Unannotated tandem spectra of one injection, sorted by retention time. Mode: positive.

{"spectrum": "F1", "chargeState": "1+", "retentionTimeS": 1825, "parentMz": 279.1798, "msms": [[279.181,101],[261.170,27],[226.098,54],[225.097,613],[209.102,153],[207.087,298],[172.014,65],[171.014,1000],[155.019,169],[154.003,35],[153.003,678],[149.023,91],[137.008,172],[121.014,39]]}

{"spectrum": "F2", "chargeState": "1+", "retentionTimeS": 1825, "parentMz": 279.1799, "msms": [[279.180,135],[261.169,39],[226.098,59],[225.097,683],[209.102,175],[207.087,340],[172.013,56],[171.014,1000],[155.019,182],[154.003,34],[153.003,646],[149.023,106],[137.008,200],[121.014,30]]}

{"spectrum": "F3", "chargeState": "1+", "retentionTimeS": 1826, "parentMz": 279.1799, "msms": [[279.180,136],[261.170,41],[226.098,65],[225.097,717],[209.102,177],[207.086,360],[172.013,56],[171.014,1000],[155.019,170],[154.002,46],[153.003,662],[149.023,91],[137.008,185],[121.014,41]]}

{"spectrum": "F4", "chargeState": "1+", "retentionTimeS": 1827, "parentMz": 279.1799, "msms": [[279.180,149],[261.169,52],[226.099,66],[225.097,669],[209.102,174],[207.087,347],[172.013,60],[171.014,1000],[155.019,193],[154.003,36],[153.003,707],[149.023,119],[137.008,197],[121.014,28]]}

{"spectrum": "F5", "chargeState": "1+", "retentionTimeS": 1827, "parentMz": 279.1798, "msms": [[279.180,124],[261.170,48],[226.098,61],[225.097,673],[209.102,173],[207.087,336],[172.013,61],[171.014,1000],[155.019,189],[154.003,30],[153.003,615],[149.023,100],[137.008,175],[121.014,32]]}

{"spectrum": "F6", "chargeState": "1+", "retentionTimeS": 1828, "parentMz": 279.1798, "msms": [[279.180,117],[261.169,44],[226.098,58],[225.097,730],[209.102,156],[208.086,30],[207.087,324],[172.013,62],[171.014,1000],[155.019,176],[153.003,627],[149.023,78],[137.008,182],[121.013,30]]}

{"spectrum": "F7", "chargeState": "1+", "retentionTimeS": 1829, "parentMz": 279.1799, "msms": [[279.181,135],[261.170,52],[226.099,57],[225.097,736],[209.102,181],[208.088,33],[207.087,358],[172.014,57],[171.014,1000],[155.019,192],[153.003,616],[149.023,91],[137.008,192],[121.014,33]]}

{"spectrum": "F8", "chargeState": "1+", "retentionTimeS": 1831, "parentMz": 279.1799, "msms": [[279.181,122],[261.169,39],[226.099,59],[225.097,680],[209.102,172],[207.087,335],[172.013,55],[171.014,1000],[155.019,201],[154.003,39],[153.003,681],[149.023,80],[137.008,181],[121.014,43]]}

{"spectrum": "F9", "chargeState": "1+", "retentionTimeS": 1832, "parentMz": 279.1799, "msms": [[279.180,141],[261.170,45],[226.098,66],[225.097,731],[209.102,171],[207.086,364],[172.014,57],[171.014,1000],[155.019,176],[154.003,36],[153.003,650],[149.023,92],[137.008,185],[121.014,29]]}

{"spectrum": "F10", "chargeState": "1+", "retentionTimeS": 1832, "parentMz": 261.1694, "msms": [[225.097,141],[209.102,38],[207.087,72],[172.014,61],[171.014,1000],[155.019,219],[154.003,30],[153.003,535],[137.008,141],[121.014,25]]}

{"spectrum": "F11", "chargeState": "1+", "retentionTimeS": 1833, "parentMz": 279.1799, "msms": [[279.180,106],[261.169,37],[226.098,54],[225.097,631],[209.102,166],[208.086,39],[207.087,354],[172.013,59],[171.014,1000],[155.019,173],[153.003,720],[149.023,80],[137.008,200],[121.014,47]]}

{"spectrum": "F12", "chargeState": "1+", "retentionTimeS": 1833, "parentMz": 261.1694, "msms": [[225.097,145],[209.103,43],[207.087,78],[172.014,55],[171.014,1000],[155.019,201],[154.003,29],[153.003,553],[137.008,147],[121.013,24]]}

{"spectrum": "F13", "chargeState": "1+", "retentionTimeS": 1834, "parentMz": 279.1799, "msms": [[279.180,133],[261.169,38],[226.098,70],[225.097,674],[209.102,194],[207.087,388],[172.013,55],[171.014,1000],[155.019,195],[154.003,45],[153.003,720],[149.023,117],[137.008,228],[121.014,53]]}

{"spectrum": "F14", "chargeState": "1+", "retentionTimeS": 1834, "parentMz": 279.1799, "msms": [[279.180,145],[226.098,54],[225.097,697],[209.102,181],[207.087,332],[189.076,32],[172.014,60],[171.014,1000],[155.019,185],[154.003,41],[153.003,705],[149.023,92],[137.008,178],[121.014,35]]}

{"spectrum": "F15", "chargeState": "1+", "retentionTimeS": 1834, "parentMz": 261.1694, "msms": [[225.097,151],[209.102,32],[207.086,75],[172.014,53],[171.014,1000],[155.019,194],[154.003,34],[153.003,631],[137.008,189],[121.014,27]]}

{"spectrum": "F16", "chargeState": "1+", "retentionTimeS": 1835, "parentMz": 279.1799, "msms": [[279.180,106],[261.169,42],[226.098,63],[225.097,716],[209.102,163],[208.087,35],[207.087,344],[172.014,58],[171.014,1000],[155.019,198],[153.003,758],[149.023,77],[137.008,242],[121.014,40]]}

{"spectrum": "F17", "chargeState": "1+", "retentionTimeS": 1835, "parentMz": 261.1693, "msms": [[225.097,149],[209.102,36],[207.086,67],[172.013,63],[171.014,1000],[155.019,206],[154.003,27],[153.003,519],[137.008,135]]}

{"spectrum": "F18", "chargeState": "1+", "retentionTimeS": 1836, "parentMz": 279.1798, "msms": [[279.180,122],[261.170,51],[226.098,58],[225.097,676],[209.102,156],[208.089,30],[207.086,344],[172.014,57],[171.014,1000],[155.019,181],[154.003,38],[153.003,634],[149.023,86],[137.008,199]]}

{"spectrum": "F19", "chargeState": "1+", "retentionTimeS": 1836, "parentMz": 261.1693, "msms": [[225.097,152],[209.102,29],[207.087,85],[172.014,53],[171.014,1000],[155.019,211],[154.003,24],[153.003,487],[137.008,115]]}

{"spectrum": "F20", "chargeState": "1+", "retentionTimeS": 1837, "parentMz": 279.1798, "msms": [[279.180,114],[226.099,61],[225.097,734],[209.102,165],[207.086,375],[191.092,43],[172.013,58],[171.014,1000],[155.019,202],[154.003,39],[153.003,786],[149.023,115],[137.008,220],[121.014,61]]}

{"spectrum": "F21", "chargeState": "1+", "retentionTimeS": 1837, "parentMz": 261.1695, "msms": [[225.097,152],[209.102,38],[207.087,84],[172.014,53],[171.014,1000],[155.019,200],[154.003,21],[153.003,527],[137.008,147],[121.013,22]]}

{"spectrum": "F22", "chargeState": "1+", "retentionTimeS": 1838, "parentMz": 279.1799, "msms": [[279.180,137],[261.170,49],[226.098,57],[225.097,675],[209.102,187],[207.086,349],[172.013,59],[171.014,1000],[155.019,188],[154.003,35],[153.003,649],[149.023,125],[137.008,189],[121.014,35]]}

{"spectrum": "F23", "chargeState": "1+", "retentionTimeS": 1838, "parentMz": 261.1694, "msms": [[225.097,156],[209.102,32],[207.086,71],[172.014,58],[171.014,1000],[155.019,206],[154.003,22],[153.003,539],[137.008,150],[121.014,23]]}

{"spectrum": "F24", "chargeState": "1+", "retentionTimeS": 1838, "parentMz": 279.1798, "msms": [[279.180,120],[261.168,37],[226.098,58],[225.097,688],[209.102,166],[207.086,362],[172.014,59],[171.014,1000],[155.019,191],[154.003,36],[153.003,627],[149.023,95],[137.008,183],[121.013,27]]}

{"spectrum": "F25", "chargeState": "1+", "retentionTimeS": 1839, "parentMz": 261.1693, "msms": [[225.097,143],[209.102,33],[207.086,75],[172.014,55],[171.014,1000],[155.019,199],[154.003,23],[153.003,451],[137.008,123]]}

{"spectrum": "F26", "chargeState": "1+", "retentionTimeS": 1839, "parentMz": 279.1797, "msms": [[279.180,109],[261.169,34],[226.098,61],[225.097,674],[209.102,151],[207.086,343],[172.013,57],[171.014,1000],[155.019,181],[154.003,40],[153.003,712],[149.023,86],[137.008,190],[121.014,46]]}

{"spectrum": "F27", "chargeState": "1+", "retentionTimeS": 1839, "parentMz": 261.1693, "msms": [[225.097,138],[209.102,36],[207.086,69],[172.014,57],[171.014,1000],[155.019,192],[154.002,27],[153.003,432],[137.008,115]]}

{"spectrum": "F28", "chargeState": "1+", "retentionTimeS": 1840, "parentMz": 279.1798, "msms": [[279.180,113],[261.170,46],[226.098,67],[225.097,654],[209.102,153],[207.086,364],[172.013,65],[171.014,1000],[155.019,187],[154.003,42],[153.003,751],[149.023,94],[137.008,217],[121.014,44]]}

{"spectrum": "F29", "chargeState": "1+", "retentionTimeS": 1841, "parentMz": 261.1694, "msms": [[225.097,134],[209.102,38],[207.086,72],[172.013,57],[171.014,1000],[155.019,210],[154.002,25],[153.003,427],[137.008,98]]}

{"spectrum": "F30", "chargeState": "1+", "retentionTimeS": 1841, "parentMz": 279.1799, "msms": [[279.180,95],[261.169,36],[226.098,55],[225.097,665],[209.102,144],[207.086,314],[172.013,64],[171.014,1000],[155.019,178],[154.002,36],[153.003,659],[149.023,103],[137.008,196],[121.014,33]]}

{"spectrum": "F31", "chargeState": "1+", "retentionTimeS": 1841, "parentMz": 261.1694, "msms": [[225.097,135],[209.102,30],[207.086,61],[172.014,56],[171.014,1000],[155.019,202],[153.003,373],[137.008,85]]}

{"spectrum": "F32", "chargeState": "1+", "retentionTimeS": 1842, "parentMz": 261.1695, "msms": [[225.097,118],[209.102,27],[207.086,62],[172.013,62],[171.014,1000],[155.019,191],[154.003,22],[153.003,403],[137.008,101]]}

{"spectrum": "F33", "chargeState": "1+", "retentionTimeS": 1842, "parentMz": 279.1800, "msms": [[279.180,112],[261.170,35],[226.099,60],[225.097,668],[209.102,161],[207.086,329],[172.014,63],[171.014,1000],[155.019,187],[154.003,32],[153.003,660],[149.023,108],[137.008,176],[121.014,30]]}

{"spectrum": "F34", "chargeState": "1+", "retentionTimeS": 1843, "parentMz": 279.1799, "msms": [[279.180,104],[261.169,35],[226.098,69],[225.097,690],[209.102,165],[207.086,354],[172.014,64],[171.014,1000],[155.019,204],[154.003,38],[153.003,654],[149.023,93],[137.008,197],[121.013,32]]}

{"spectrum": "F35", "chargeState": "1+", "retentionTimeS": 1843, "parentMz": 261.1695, "msms": [[225.097,126],[209.102,27],[207.086,64],[172.013,66],[171.014,1000],[155.019,179],[154.003,27],[153.003,495],[137.008,131],[121.014,20]]}

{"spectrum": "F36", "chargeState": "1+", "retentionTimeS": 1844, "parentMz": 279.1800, "msms": [[279.180,117],[261.170,34],[226.098,63],[225.097,721],[209.102,178],[207.086,329],[172.013,53],[171.014,1000],[155.019,196],[154.002,36],[153.003,671],[149.023,110],[137.008,199],[121.013,37]]}

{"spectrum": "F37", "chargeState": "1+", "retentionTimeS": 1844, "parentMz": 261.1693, "msms": [[225.097,145],[209.102,30],[207.086,67],[172.014,44],[171.014,1000],[155.019,203],[153.003,426],[137.008,95]]}

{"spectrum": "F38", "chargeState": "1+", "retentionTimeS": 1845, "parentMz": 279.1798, "msms": [[279.180,129],[261.170,37],[226.098,69],[225.097,718],[209.102,150],[207.087,321],[172.013,59],[171.014,1000],[155.019,177],[154.003,32],[153.003,646],[149.023,102],[137.008,189],[121.013,32]]}

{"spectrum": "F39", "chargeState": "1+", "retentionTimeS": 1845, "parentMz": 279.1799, "msms": [[279.180,116],[261.169,41],[226.098,46],[225.097,694],[209.102,165],[207.087,305],[172.014,53],[171.014,1000],[155.019,183],[154.003,26],[153.003,598],[149.023,111],[137.008,160],[121.014,28]]}

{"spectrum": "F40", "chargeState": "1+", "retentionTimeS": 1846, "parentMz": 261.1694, "msms": [[225.097,140],[209.102,32],[207.086,70],[172.014,58],[171.014,1000],[155.019,186],[153.003,385],[137.008,88]]}

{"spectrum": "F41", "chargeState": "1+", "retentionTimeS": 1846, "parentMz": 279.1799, "msms": [[279.181,110],[261.169,34],[226.098,59],[225.097,676],[209.102,160],[207.086,333],[172.013,53],[171.014,1000],[155.019,181],[154.003,31],[153.003,610],[149.023,136],[137.008,164],[121.014,35]]}

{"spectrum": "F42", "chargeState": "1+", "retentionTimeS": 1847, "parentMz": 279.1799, "msms": [[279.180,98],[261.169,33],[226.098,64],[225.097,646],[209.102,147],[207.086,290],[172.013,59],[171.014,1000],[155.019,172],[154.003,30],[153.003,514],[149.023,127],[137.008,124],[121.014,26]]}

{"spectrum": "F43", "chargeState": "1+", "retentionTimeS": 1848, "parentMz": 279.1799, "msms": [[279.180,130],[261.168,41],[226.098,65],[225.097,719],[209.102,155],[207.086,326],[172.014,63],[171.014,1000],[155.019,176],[154.003,38],[153.003,601],[149.023,143],[137.008,160],[121.014,30]]}

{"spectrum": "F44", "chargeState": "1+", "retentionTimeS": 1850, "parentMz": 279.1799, "msms": [[279.181,119],[261.170,36],[226.098,52],[225.097,678],[209.102,157],[207.087,313],[172.014,57],[171.014,1000],[155.019,173],[154.003,32],[153.003,597],[149.023,157],[137.008,166],[57.071,26]]}

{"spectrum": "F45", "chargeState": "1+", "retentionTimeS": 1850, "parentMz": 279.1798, "msms": [[279.180,127],[261.170,37],[226.098,54],[225.097,699],[209.102,167],[207.087,341],[172.014,56],[171.014,1000],[155.019,186],[154.003,43],[153.003,663],[149.023,163],[137.008,194],[121.014,32]]}

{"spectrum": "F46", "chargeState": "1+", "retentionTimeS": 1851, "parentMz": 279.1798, "msms": [[279.180,110],[261.170,31],[226.098,54],[225.097,623],[209.102,137],[208.088,28],[207.086,316],[172.013,45],[171.014,1000],[155.019,189],[154.004,29],[153.003,556],[149.023,167],[137.008,148]]}

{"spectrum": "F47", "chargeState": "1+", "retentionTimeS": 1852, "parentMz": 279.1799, "msms": [[279.180,107],[261.168,36],[226.098,47],[225.097,639],[209.102,142],[207.086,283],[172.013,51],[171.014,1000],[155.019,158],[154.003,23],[153.003,420],[149.023,166],[137.008,87],[57.070,23]]}

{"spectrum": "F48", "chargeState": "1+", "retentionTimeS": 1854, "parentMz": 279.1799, "msms": [[279.180,92],[261.170,28],[226.098,47],[225.097,616],[209.102,145],[207.086,295],[172.076,26],[172.013,57],[171.014,1000],[155.019,186],[153.003,481],[149.023,205],[137.008,97],[57.071,28]]}

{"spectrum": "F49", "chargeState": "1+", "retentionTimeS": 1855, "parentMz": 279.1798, "msms": [[279.180,92],[261.170,32],[226.098,56],[225.097,587],[209.102,129],[207.086,252],[172.013,60],[171.014,1000],[155.019,176],[154.003,26],[153.003,494],[149.023,244],[137.008,117],[57.071,45]]}

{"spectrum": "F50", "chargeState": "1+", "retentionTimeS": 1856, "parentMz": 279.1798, "msms": [[279.180,97],[261.170,26],[226.098,56],[225.097,584],[209.102,133],[207.086,285],[172.075,25],[172.014,54],[171.014,1000],[155.019,165],[153.003,427],[149.023,240],[137.008,84],[57.071,43]]}

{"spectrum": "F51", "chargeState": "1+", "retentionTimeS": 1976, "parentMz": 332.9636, "msms": [[332.964,387],[257.019,28],[240.268,38],[197.950,26],[167.989,33],[166.986,1000],[165.978,54],[91.055,52]]}

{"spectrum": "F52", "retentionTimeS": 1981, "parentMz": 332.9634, "msms": [[332.964,874],[257.020,35],[240.269,27],[197.950,25],[167.989,37],[166.986,1000],[165.978,46],[119.086,21],[91.055,32]]}

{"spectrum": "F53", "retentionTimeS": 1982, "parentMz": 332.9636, "msms": [[332.964,854],[257.020,37],[240.269,47],[197.950,25],[167.989,37],[166.986,1000],[165.978,51],[91.055,40]]}

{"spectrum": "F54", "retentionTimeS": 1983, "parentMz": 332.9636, "msms": [[332.964,822],[257.020,34],[240.268,49],[197.950,29],[167.989,39],[166.986,1000],[165.978,51],[91.055,47]]}

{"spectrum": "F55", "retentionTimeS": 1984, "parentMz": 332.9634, "msms": [[332.964,828],[257.020,38],[240.268,31],[197.950,25],[167.989,36],[166.986,1000],[165.978,41],[91.055,25]]}

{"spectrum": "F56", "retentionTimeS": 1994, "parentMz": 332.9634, "msms": [[332.964,780],[257.020,35],[240.268,50],[197.950,22],[167.989,40],[166.986,1000],[165.978,45],[91.055,53]]}

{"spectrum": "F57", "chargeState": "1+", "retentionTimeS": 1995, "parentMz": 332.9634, "msms": [[332.964,432],[257.020,26],[240.268,44],[197.950,24],[167.989,41],[166.986,1000],[165.978,53],[91.055,55],[58.066,24]]}

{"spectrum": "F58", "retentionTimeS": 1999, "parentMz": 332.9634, "msms": [[332.964,891],[257.019,37],[240.268,49],[167.989,46],[166.986,1000],[165.978,58],[91.055,50]]}

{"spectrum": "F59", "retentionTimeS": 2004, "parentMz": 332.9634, "msms": [[332.964,840],[257.020,31],[240.268,32],[197.950,27],[167.989,34],[166.986,1000],[165.978,46],[91.055,37]]}

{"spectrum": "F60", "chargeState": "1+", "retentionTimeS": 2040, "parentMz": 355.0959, "msms": [[156.138,342],[100.076,114],[57.071,1000]]}

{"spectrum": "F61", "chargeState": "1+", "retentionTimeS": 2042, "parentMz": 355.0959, "msms": [[156.138,393],[100.076,118],[57.071,1000]]}

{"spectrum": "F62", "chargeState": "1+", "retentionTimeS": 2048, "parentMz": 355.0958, "msms": [[310.309,24],[156.138,326],[100.076,110],[57.071,1000]]}

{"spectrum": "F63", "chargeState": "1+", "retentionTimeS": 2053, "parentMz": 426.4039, "msms": [[356.370,49],[355.368,515],[311.314,87],[310.310,1000],[174.160,42],[129.102,125],[86.097,33]]}

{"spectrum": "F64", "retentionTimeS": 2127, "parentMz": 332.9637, "msms": [[332.964,799],[257.020,46],[240.268,115],[197.950,27],[167.989,38],[167.052,30],[166.986,1000],[165.978,51],[91.055,113],[89.060,29],[58.066,34]]}

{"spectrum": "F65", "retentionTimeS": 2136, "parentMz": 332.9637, "msms": [[332.964,797],[257.020,35],[240.268,65],[197.950,24],[172.115,21],[167.989,23],[166.986,1000],[165.978,44],[91.055,72],[89.060,34],[58.066,30]]}

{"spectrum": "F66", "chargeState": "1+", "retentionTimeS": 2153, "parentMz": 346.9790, "msms": [[346.979,519],[197.950,30],[182.004,44],[181.001,1000],[179.993,158],[172.115,28],[166.986,580],[116.053,50],[57.071,27]]}

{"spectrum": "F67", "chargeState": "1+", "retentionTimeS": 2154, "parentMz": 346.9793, "msms": [[346.980,645],[197.950,20],[182.004,38],[181.001,1000],[179.993,168],[172.115,49],[166.986,583],[116.053,77],[57.071,34]]}

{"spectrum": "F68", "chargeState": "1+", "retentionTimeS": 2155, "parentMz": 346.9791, "msms": [[346.980,609],[197.950,22],[182.005,34],[181.001,1000],[179.993,160],[172.115,43],[166.986,580],[116.053,60],[57.071,29]]}

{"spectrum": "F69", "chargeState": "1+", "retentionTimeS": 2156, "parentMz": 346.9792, "msms": [[346.979,580],[182.004,49],[181.001,1000],[179.993,165],[172.115,43],[167.989,20],[166.986,604],[116.053,61],[57.071,25]]}

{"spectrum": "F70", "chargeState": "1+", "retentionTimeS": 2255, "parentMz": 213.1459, "msms": [[213.146,1000],[175.122,7],[139.002,8],[69.070,9],[51.985,6]]}

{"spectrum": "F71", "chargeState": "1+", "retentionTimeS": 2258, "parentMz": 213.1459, "msms": [[213.146,1000],[195.055,8],[185.071,13],[141.000,10],[139.003,10],[109.101,7],[97.102,12],[97.065,8],[95.086,9],[83.086,10],[71.086,7],[69.070,12],[57.071,12],[55.055,7]]}

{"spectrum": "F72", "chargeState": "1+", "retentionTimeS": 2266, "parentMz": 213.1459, "msms": [[213.146,1000],[196.063,7],[176.976,5],[141.001,10],[139.002,10],[97.101,8],[83.086,18],[71.086,6],[69.070,7],[57.071,11],[54.060,6]]}

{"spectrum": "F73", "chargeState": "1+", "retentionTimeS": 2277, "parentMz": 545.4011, "msms": [[545.402,1000],[336.174,449],[319.147,55],[234.058,53],[202.086,22],[186.091,11],[174.091,103],[172.112,17],[171.104,32],[170.096,75],[146.096,13],[86.097,157],[84.081,16]]}

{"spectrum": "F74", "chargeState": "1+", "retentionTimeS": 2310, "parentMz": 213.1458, "msms": [[213.146,1000],[185.071,8],[139.003,6]]}

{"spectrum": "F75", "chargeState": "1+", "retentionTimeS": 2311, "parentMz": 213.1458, "msms": [[213.146,1000],[168.139,7],[120.130,5],[101.991,5],[97.016,5],[79.037,6]]}

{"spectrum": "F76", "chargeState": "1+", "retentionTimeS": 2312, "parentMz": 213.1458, "msms": [[213.146,1000],[187.997,5],[185.070,9],[91.054,5],[57.070,8]]}

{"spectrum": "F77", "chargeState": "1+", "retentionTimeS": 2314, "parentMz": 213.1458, "msms": [[213.146,1000],[185.072,9],[171.191,6],[102.001,5],[91.055,6]]}

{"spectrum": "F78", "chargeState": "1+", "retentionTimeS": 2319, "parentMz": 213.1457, "msms": [[213.146,1000],[185.071,14],[139.003,5]]}

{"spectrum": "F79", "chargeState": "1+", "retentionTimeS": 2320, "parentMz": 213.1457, "msms": [[213.146,1000],[185.071,8],[139.003,5],[71.086,6]]}

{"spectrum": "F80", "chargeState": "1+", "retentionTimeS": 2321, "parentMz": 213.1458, "msms": [[213.146,1000],[185.071,12],[168.138,10],[157.079,7],[141.000,8],[91.055,9],[89.060,11],[63.078,8],[62.019,6],[57.071,6]]}

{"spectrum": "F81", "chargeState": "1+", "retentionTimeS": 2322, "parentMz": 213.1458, "msms": [[213.146,1000],[185.071,6],[86.995,5]]}

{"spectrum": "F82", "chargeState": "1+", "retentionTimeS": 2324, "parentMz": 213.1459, "msms": [[213.146,1000],[185.071,8],[168.138,6],[139.003,5],[69.071,6]]}

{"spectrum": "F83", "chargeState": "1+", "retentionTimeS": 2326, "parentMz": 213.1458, "msms": [[213.146,1000],[185.071,12],[141.001,7]]}

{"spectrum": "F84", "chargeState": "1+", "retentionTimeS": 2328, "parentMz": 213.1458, "msms": [[213.146,1000],[97.023,7],[95.042,6],[85.066,6]]}

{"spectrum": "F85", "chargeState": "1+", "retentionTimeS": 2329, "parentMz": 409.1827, "msms": [[204.087,224],[172.115,623],[128.143,39],[116.053,1000],[89.042,64],[59.991,220],[57.071,473],[55.055,38]]}

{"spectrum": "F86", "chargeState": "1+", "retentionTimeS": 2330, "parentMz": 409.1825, "msms": [[204.087,242],[172.115,585],[128.143,27],[116.053,1000],[89.042,70],[59.991,224],[57.071,474],[55.055,46]]}

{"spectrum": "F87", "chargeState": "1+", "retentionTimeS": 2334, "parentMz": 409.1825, "msms": [[204.087,239],[173.118,25],[172.115,534],[130.068,22],[128.143,32],[117.056,29],[116.053,1000],[89.043,62],[59.991,219],[57.071,484],[55.055,48]]}

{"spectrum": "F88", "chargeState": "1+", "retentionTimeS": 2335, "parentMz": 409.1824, "msms": [[204.087,214],[172.115,555],[128.144,24],[116.053,1000],[89.042,60],[59.991,207],[57.071,412],[55.055,27]]}

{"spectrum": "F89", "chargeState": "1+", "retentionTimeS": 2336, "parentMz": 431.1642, "msms": [[422.135,21],[258.073,20],[227.077,390],[172.115,583],[116.053,1000],[59.991,250],[57.071,484]]}

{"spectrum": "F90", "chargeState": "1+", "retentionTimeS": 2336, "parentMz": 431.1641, "msms": [[301.242,23],[285.244,25],[227.077,405],[204.087,25],[191.115,23],[172.115,660],[146.111,26],[124.996,24],[116.053,1000],[104.895,23],[59.991,251],[57.071,422]]}

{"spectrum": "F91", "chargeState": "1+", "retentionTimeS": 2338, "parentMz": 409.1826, "msms": [[204.087,242],[172.115,597],[128.143,46],[116.053,1000],[89.042,73],[59.991,246],[57.071,462],[55.055,44]]}

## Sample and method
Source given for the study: environmental samples
Method: carboxylic derivatization
Title: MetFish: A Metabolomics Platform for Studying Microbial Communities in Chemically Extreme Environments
